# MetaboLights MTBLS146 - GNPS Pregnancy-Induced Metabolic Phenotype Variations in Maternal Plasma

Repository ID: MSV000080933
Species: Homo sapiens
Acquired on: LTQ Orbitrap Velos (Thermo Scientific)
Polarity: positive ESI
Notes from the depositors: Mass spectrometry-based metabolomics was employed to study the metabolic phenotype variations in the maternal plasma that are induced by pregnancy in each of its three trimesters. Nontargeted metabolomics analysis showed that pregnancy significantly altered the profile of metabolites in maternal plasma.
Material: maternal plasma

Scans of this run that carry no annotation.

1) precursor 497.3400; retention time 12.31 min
Dominant [>50%]:
478.5213 / 479.4183
Minor [<10%]:
185.1865

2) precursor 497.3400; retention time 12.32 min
Dominant [>50%]:
478.6712
Intermediate [10-50%]:
479.4105
Minor [<10%]:
185.1221

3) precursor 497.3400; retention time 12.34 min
Dominant [>50%]:
479.4084
Minor [<10%]:
185.0664

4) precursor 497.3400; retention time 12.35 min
Dominant [>50%]:
478.6754
Intermediate [10-50%]:
479.4778
Minor [<10%]:
185.1202

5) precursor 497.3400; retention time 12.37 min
Dominant [>50%]:
478.6700
Intermediate [10-50%]:
479.4283

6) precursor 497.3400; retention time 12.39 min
Dominant [>50%]:
478.6574
Intermediate [10-50%]:
479.4160

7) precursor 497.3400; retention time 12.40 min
Dominant [>50%]:
184.1043 / 479.3433
Minor [<10%]:
185.0610 / 479.9769

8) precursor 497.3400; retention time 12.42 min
Dominant [>50%]:
478.6598
Intermediate [10-50%]:
479.4004
Minor [<10%]:
185.1219

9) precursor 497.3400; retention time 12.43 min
Dominant [>50%]:
478.6928 / 479.5836
Minor [<10%]:
185.1897

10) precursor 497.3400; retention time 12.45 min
Dominant [>50%]:
478.6748 / 479.5804
Minor [<10%]:
185.1220

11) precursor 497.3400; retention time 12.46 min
Dominant [>50%]:
478.6616
Intermediate [10-50%]:
479.3878

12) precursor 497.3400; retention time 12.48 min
Dominant [>50%]:
184.1212 / 479.3761
Minor [<10%]:
185.0613

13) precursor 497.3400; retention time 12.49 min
Dominant [>50%]:
479.3531
Minor [<10%]:
185.0752 / 480.0328

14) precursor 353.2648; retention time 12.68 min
Dominant [>50%]:
335.4099 / 336.3832 / 293.0198 / 323.0389 / 309.2470 / 321.3003 / 325.0806
Intermediate [10-50%]:
320.3097 / 310.3350 / 307.2684 / 297.2437 / 279.2736 / 338.1353 / 311.1808 / 334.3375 / 294.2207 / 175.0278 / 239.3026 / 237.2453 / 328.3463 / 324.0417 / 241.1026 / 322.0903
Minor [<10%]:
223.2365 / 341.2170 / 326.0700 / 214.0644 / 290.7108 / 176.0169 / 282.1109 / 220.0949 / 190.1388 / 295.1192 / 209.1467 / 349.1703 / 297.9813

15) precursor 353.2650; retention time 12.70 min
Dominant [>50%]:
292.9018 / 335.3624 / 325.1067 / 323.2024 / 320.3786 / 309.0005 / 307.2594 / 321.3938
Intermediate [10-50%]:
336.3341 / 310.3345 / 338.3619 / 324.1294 / 297.3198 / 279.1537 / 264.9148 / 342.0616 / 351.2983
Minor [<10%]:
181.0045 / 209.1719 / 245.2184 / 311.2272 / 349.3075 / 295.2455 / 238.1703 / 229.1959 / 220.2713 / 207.1597 / 212.2378 / 294.3574 / 219.1983 / 263.2019 / 261.9350 / 293.7510 / 298.2151 / 206.0901 / 268.2256

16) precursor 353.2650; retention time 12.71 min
Dominant [>50%]:
325.0464 / 293.1607 / 335.4077 / 309.2884 / 321.2578 / 307.3745 / 297.2886 / 323.1126
Intermediate [10-50%]:
310.7767 / 294.3131 / 280.3235 / 336.3582 / 339.3730 / 279.2003 / 337.3305 / 193.2393 / 295.3173 / 350.3784 / 324.1765 / 228.1521 / 341.1420 / 315.3647 / 216.2234 / 269.2447 / 205.1441 / 254.0750
Minor [<10%]:
298.3488 / 325.8890 / 237.2749 / 334.3474 / 199.1231 / 144.1493 / 211.1577 / 141.0454 / 326.7982 / 202.0591

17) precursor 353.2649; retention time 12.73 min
Dominant [>50%]:
325.1365 / 323.0882 / 293.1006 / 309.2220 / 321.1211 / 320.1938 / 307.3312
Intermediate [10-50%]:
311.2967 / 282.2981 / 336.3615 / 279.3117 / 308.2933 / 281.3107 / 350.4084 / 306.2281 / 326.2161 / 341.0135 / 295.2575 / 317.3563 / 239.2837 / 297.1957 / 338.3195 / 324.2724 / 265.2283 / 163.1791 / 224.1208 / 294.1841 / 290.7122 / 213.1089 / 173.1775 / 343.7124
Minor [<10%]:
252.2421 / 198.1673 / 203.1056 / 241.3046 / 327.1519

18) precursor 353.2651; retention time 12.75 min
Dominant [>50%]:
322.9672 / 325.1023 / 335.2863 / 292.9445
Intermediate [10-50%]:
321.2343 / 307.2213 / 309.1081 / 311.2780 / 334.4093 / 279.1267 / 290.9992 / 308.3081 / 295.3062 / 324.1706 / 269.2426 / 337.9056 / 283.2190 / 327.2317
Minor [<10%]:
337.0672 / 288.7053 / 233.1711 / 280.2734 / 213.1658 / 336.3775 / 254.1737 / 240.0597 / 268.2235 / 221.1406 / 287.2502 / 185.1790 / 281.2868 / 223.0788 / 262.1444 / 267.2896 / 294.3007 / 253.2298

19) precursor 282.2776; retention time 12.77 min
Dominant [>50%]:
265.3161 / 247.3026
Intermediate [10-50%]:
149.1234
Minor [<10%]:
163.1642 / 135.1392 / 177.1687 / 111.1421 / 95.1100 / 191.1680 / 198.1900 / 184.1927 / 212.2366 / 151.1855 / 226.2341 / 165.1736 / 170.1891 / 114.1413 / 123.1584 / 137.1758 / 128.1385 / 121.1384 / 142.1318 / 156.1781

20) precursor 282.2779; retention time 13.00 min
Dominant [>50%]:
149.1290 / 135.1595 / 163.1828 / 191.2201 / 198.2392
Intermediate [10-50%]:
212.2703 / 226.2813 / 265.9897 / 184.2199 / 170.1965 / 142.1833 / 137.1756 / 156.2025 / 167.2110 / 181.1757 / 240.2874 / 139.1762 / 153.1559 / 134.1466 / 195.2024 / 209.2257 / 239.1441 / 219.9251
Minor [<10%]:
253.0562 / 211.2089 / 219.2011 / 252.3154 / 273.2206 / 255.1257 / 224.2300 / 221.1935 / 207.2251

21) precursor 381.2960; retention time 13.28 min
Dominant [>50%]:
336.3737 / 349.2883 / 363.3002 / 335.3327 / 372.4189
Intermediate [10-50%]:
291.2951 / 269.0310 / 350.1088 / 351.0585 / 325.2462 / 321.3054 / 293.3125 / 210.1348 / 184.1736 / 337.2371 / 255.3071 / 279.1300 / 319.2470 / 353.0737 / 167.1757 / 365.4193 / 235.0184 / 225.1142 / 338.2084
Minor [<10%]:
247.1950 / 371.7066 / 209.2446 / 280.1417 / 281.2501 / 351.9986 / 320.1822 / 189.2225 / 313.1619 / 248.2816 / 245.2607 / 302.2104

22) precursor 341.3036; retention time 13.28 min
Dominant [>50%]:
109.1107 / 123.1258 / 111.1371 / 137.1342
Intermediate [10-50%]:
249.3032 / 151.1306 / 309.3687 / 215.2119 / 201.1478 / 323.3912 / 229.2517 / 187.1877 / 179.1721 / 193.2267
Minor [<10%]:
139.1500 / 149.0968 / 265.3175 / 173.1739 / 117.1338 / 295.2989 / 167.1708 / 135.1720 / 277.2938 / 243.3054 / 247.2244 / 207.1656 / 107.0737 / 191.2221 / 296.3218 / 145.1676

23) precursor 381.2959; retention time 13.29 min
Dominant [>50%]:
363.3691 / 349.3273 / 335.3657 / 336.3548
Intermediate [10-50%]:
372.1893 / 325.1558 / 350.1383 / 321.2751 / 269.1229 / 291.2661 / 309.2801 / 268.3009 / 210.1836 / 322.1931 / 358.9282 / 337.2380 / 283.3063 / 189.2323 / 324.2565 / 281.9524 / 350.7394 / 305.3084 / 365.4345 / 237.1507 / 353.1897 / 372.9436 / 351.8004 / 366.2822 / 306.1234 / 231.2177 / 261.7147 / 280.2242 / 338.2537 / 352.4300 / 225.1941 / 167.0820

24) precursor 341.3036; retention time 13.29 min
Dominant [>50%]:
267.3144 / 109.1454 / 123.1643 / 137.1800
Intermediate [10-50%]:
151.1729 / 125.1482 / 309.3663 / 201.1824 / 229.2211 / 179.2276 / 187.1852 / 323.3458 / 193.2148
Minor [<10%]:
173.2071 / 163.1677 / 97.1322 / 159.1741 / 167.1570 / 295.2614 / 131.1472 / 181.1984 / 209.1740 / 277.3009 / 195.2334 / 127.1705 / 286.1339

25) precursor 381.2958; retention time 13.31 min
Dominant [>50%]:
372.2912 / 363.4201 / 325.2149
Intermediate [10-50%]:
336.3126 / 381.2983 / 338.3955 / 269.1916 / 291.2640 / 335.2251 / 321.2845 / 352.2743 / 283.3090 / 134.9774 / 350.3699 / 235.0175 / 230.8475 / 223.0449 / 210.0341 / 348.3464 / 159.0302 / 241.2041 / 324.1504 / 171.1357
Minor [<10%]:
182.1970 / 209.1602 / 329.3095 / 337.1367 / 294.2417 / 251.0626 / 295.3453 / 213.1615 / 351.0428 / 311.3178 / 353.1712 / 247.2289 / 362.3376

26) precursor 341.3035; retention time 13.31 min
Dominant [>50%]:
285.3219
Intermediate [10-50%]:
109.1254 / 267.2997 / 123.1491 / 137.1252
Minor [<10%]:
151.1474 / 309.3716 / 165.1494 / 201.1902 / 125.1009 / 215.1635 / 187.1564 / 173.1513 / 229.2022

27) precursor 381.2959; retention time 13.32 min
Dominant [>50%]:
363.3882 / 349.3253 / 269.0757 / 335.3318 / 371.8296 / 321.3206 / 291.0810
Intermediate [10-50%]:
336.3172 / 325.2559 / 364.3015 / 322.1931 / 318.3187 / 293.2699 / 319.1089 / 283.3395 / 167.0659 / 320.3404 / 332.2671 / 352.2593 / 324.3830 / 251.0433 / 362.4380 / 279.1927 / 338.3697 / 347.3845 / 352.9816 / 333.3281 / 255.1638 / 348.2650
Minor [<10%]:
210.0893 / 326.2506 / 330.2369 / 230.2438 / 239.2770 / 367.2632 / 351.4125

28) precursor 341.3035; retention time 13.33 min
Dominant [>50%]:
285.3536
Intermediate [10-50%]:
109.1416 / 123.1415 / 111.1530 / 137.1302
Minor [<10%]:
249.2850 / 151.1307 / 125.1054 / 201.1553 / 165.1650 / 187.1484 / 323.3864 / 215.1876 / 193.1687 / 103.0819 / 179.1902

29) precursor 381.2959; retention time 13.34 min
Dominant [>50%]:
363.3784 / 321.3067 / 372.2897 / 349.3706 / 335.3461
Intermediate [10-50%]:
268.9968 / 351.1324 / 169.1392 / 320.2686 / 325.1908 / 279.3033 / 295.1211 / 322.1950 / 319.1475 / 373.0625 / 167.0821 / 339.0817 / 302.2605 / 353.2018 / 210.0855
Minor [<10%]:
185.1905 / 294.3172 / 184.0688 / 251.2137 / 189.2004 / 338.1831 / 345.9047 / 171.1175 / 308.1354 / 193.2209 / 364.4508 / 267.2159 / 253.0861 / 290.0399 / 239.1685 / 278.2987

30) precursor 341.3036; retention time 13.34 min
Dominant [>50%]:
137.1389 / 249.3003
Intermediate [10-50%]:
151.1674 / 165.1944 / 125.1425 / 201.2585 / 215.2181 / 309.2965 / 193.1489 / 187.1529 / 179.2084 / 229.2161 / 173.2111 / 167.2002 / 103.1383 / 117.1241 / 139.1860 / 149.1548 / 163.1685 / 153.1683 / 243.2436 / 97.1046 / 247.2877 / 177.2299
Minor [<10%]:
159.1722 / 145.1405 / 295.2611 / 131.1018 / 297.2969 / 195.1307 / 277.3132 / 127.1652 / 296.2722 / 185.1808 / 207.2392 / 209.2660

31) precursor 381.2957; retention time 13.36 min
Dominant [>50%]:
349.3315 / 372.4570
Intermediate [10-50%]:
335.3516 / 321.3850 / 269.0977 / 325.1452 / 345.2627 / 291.2490 / 351.3137 / 305.3406 / 347.1547 / 283.2865 / 367.2501 / 364.4181 / 202.0865 / 320.0112 / 337.3640 / 281.2778
Minor [<10%]:
229.1247 / 219.2465 / 209.2597 / 149.0472 / 267.0556 / 352.2144 / 353.2242 / 297.2298 / 284.3121 / 210.2252 / 265.2780 / 268.0966 / 278.1502 / 309.7740 / 356.2677 / 135.0302 / 208.0446 / 171.2015

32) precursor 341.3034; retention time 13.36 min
Dominant [>50%]:
109.1097 / 267.3243 / 123.1405 / 111.1280
Intermediate [10-50%]:
137.1522 / 249.3155 / 151.1610 / 165.1676 / 201.1423 / 179.1595 / 215.1991 / 187.1149 / 193.1470 / 139.1286 / 173.2031 / 229.2338
Minor [<10%]:
167.2140 / 163.1329 / 117.1397 / 135.1411 / 159.1650 / 295.2106 / 247.2680 / 243.1715 / 131.1695 / 191.1394 / 185.2312 / 181.1402 / 127.1611 / 308.7430 / 209.2202 / 291.3412

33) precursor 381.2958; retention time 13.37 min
Dominant [>50%]:
363.3783 / 349.0927 / 324.9825
Intermediate [10-50%]:
269.0461 / 335.3319 / 337.2083 / 371.4146 / 372.3917 / 336.2214 / 321.2575 / 323.3673 / 352.7066 / 350.2846 / 309.2788 / 210.0595 / 351.2990 / 251.3011 / 277.1779 / 189.2318 / 361.3255 / 319.1642
Minor [<10%]:
236.9754 / 320.2625 / 322.1516 / 308.3276 / 287.7127 / 289.2288 / 138.9875 / 298.2258 / 291.1552 / 239.2740 / 199.2258 / 367.1623 / 353.6889 / 299.3081 / 265.2360

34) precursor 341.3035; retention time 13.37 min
Dominant [>50%]:
137.1747 / 151.1891
Intermediate [10-50%]:
309.3759 / 125.1492 / 215.2345 / 165.1986 / 201.1805 / 229.2244 / 187.1465 / 193.1957 / 173.1578 / 135.1637 / 121.1363 / 167.1916 / 117.1594 / 295.3363
Minor [<10%]:
191.1963 / 181.1948 / 131.1059 / 199.2283 / 101.1118 / 209.2055 / 296.3203 / 171.1907 / 297.2646 / 219.2279 / 299.2582

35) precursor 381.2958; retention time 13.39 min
Dominant [>50%]:
349.3283 / 321.2688 / 363.3700 / 335.3333
Intermediate [10-50%]:
269.0446 / 336.3178 / 210.2375 / 291.1899 / 307.3580 / 364.4451 / 325.1275 / 348.3655 / 267.1823 / 337.3140 / 219.0355 / 365.6948 / 322.2008 / 373.1385 / 255.2851 / 350.2666 / 351.2086 / 338.2150 / 186.1952 / 319.0539 / 353.7693 / 293.0605 / 305.7509 / 280.3367 / 235.2016 / 308.3282 / 331.4062 / 148.1812 / 250.7280 / 295.3408 / 240.2467 / 189.2115

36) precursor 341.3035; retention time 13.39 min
Dominant [>50%]:
109.1483 / 123.1533 / 267.3240
Intermediate [10-50%]:
137.1380 / 249.3156 / 165.1928 / 309.3038 / 125.1587 / 187.2003 / 201.1431 / 215.2335 / 229.2716
Minor [<10%]:
153.1708 / 193.2231 / 139.1615 / 243.2638 / 149.1419 / 117.0832 / 159.1294 / 173.1609 / 195.1738 / 281.3432 / 295.2269 / 324.9051 / 277.3411 / 145.1419

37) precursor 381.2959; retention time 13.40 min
Dominant [>50%]:
335.3812 / 321.3165 / 336.3934 / 372.3792 / 348.6644 / 322.2142
Intermediate [10-50%]:
351.2324 / 269.1881 / 313.3481 / 167.0808 / 325.3492 / 294.2992 / 324.3684 / 350.3440 / 279.1789 / 337.1262 / 323.1173 / 223.1939 / 199.2125 / 280.2871 / 315.6658 / 210.1466 / 304.7639 / 362.3675 / 293.2350 / 235.0645 / 316.3318 / 345.3073 / 296.2712 / 377.3724 / 301.2751 / 155.1370 / 173.0180 / 141.1655 / 309.3618 / 266.2353

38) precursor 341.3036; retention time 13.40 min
Dominant [>50%]:
285.3546
Intermediate [10-50%]:
137.1681
Minor [<10%]:
151.1816 / 201.1864 / 309.2942 / 125.1151 / 215.2122 / 286.0132 / 187.2235 / 103.1225 / 193.2029 / 179.1582

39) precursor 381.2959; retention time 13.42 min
Dominant [>50%]:
321.2772 / 363.3758 / 349.2649 / 335.2964 / 336.3725 / 372.1337
Intermediate [10-50%]:
210.2632 / 325.1620 / 322.1643 / 372.8511 / 247.2224 / 338.4089 / 269.1719 / 291.3083 / 305.3351 / 350.1379 / 365.7575 / 318.9765 / 353.3717 / 367.0235 / 333.3653 / 297.3423 / 351.3820 / 307.3619 / 362.1205 / 275.2965 / 171.1930 / 209.1587 / 345.2862 / 264.2164 / 281.3332 / 344.3518 / 239.0538 / 251.0634 / 199.1716 / 157.1613

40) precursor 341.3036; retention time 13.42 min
Dominant [>50%]:
109.1411 / 267.3252 / 123.1508 / 137.1622
Intermediate [10-50%]:
151.1781 / 309.2733 / 125.1294 / 201.1523 / 179.2267 / 193.1482 / 139.1628 / 149.1505 / 229.1948
Minor [<10%]:
167.2139 / 265.2743 / 323.3449 / 173.1753 / 117.1287 / 103.0801 / 295.1832 / 121.1566 / 243.2746 / 177.2110 / 277.2814 / 159.1890 / 181.2126 / 131.1626 / 145.1660 / 191.1567 / 207.2519 / 298.1925
